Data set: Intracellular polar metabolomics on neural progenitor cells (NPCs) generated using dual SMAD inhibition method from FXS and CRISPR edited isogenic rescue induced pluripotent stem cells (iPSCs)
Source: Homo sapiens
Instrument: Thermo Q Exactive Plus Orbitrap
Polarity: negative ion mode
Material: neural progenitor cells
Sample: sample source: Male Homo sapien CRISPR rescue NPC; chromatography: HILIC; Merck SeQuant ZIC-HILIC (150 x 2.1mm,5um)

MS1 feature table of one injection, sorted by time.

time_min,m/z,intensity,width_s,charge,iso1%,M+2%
7.94,328.027,9.4e4,7,-,-,-
7.94,111.044,8.8e4,9,-,-,-
7.96,139.983,4.1e5,13,-,-,-
7.96,134.052,3.2e5,16,-,-,-
7.96,256.095,3.1e5,11,1,8,-
7.96,173.957,3.1e5,16,-,-,-
7.96,78.958,2.1e5,17,-,-,-
7.96,174.954,2.1e5,16,-,-,-
7.96,387.165,1.7e5,7,-,-,-
7.96,148.062,1.7e5,48,-,-,-
7.96,242.080,1.2e5,12,-,-,-
7.96,120.995,1.0e5,7,-,-,-
7.96,190.050,9.7e4,7,-,-,-
7.96,304.028,9.4e4,10,-,-,-
7.96,143.053,9.0e4,7,-,-,-
7.97,221.012,9.4e4,23,-,-,-
7.99,192.087,7.8e5,16,-,-,-
7.99,318.096,3.9e5,11,1,7,-
7.99,283.114,3.1e5,7,1,7,-
7.99,197.021,2.8e5,13,-,-,-
7.99,310.126,2.2e5,9,-,-,-
7.99,361.007,2.0e5,10,-,-,-
7.99,366.109,1.7e5,10,-,-,-
7.99,282.065,1.6e5,14,-,-,-
7.99,118.979,1.3e5,10,-,-,-
7.99,164.034,1.2e5,7,-,-,-
7.99,341.150,1.2e5,9,-,-,-
7.99,193.035,1.1e5,31,-,-,-
7.99,146.024,1.1e5,7,-,-,-
7.99,298.990,1.0e5,11,-,-,-
7.99,148.014,1.0e5,21,-,-,-
7.99,157.030,9.8e4,14,-,-,-
8.01,83.012,8.8e5,50,-,-,-
8.01,367.105,6.5e5,10,1,14,-
8.01,237.091,4.0e5,16,1,13,-
8.01,325.184,3.4e5,17,-,-,-
8.01,134.051,3.0e5,14,-,-,-
8.01,254.015,2.4e5,14,-,-,-
8.01,166.017,1.7e5,11,-,-,-
8.01,116.927,1.7e5,14,-,-,-
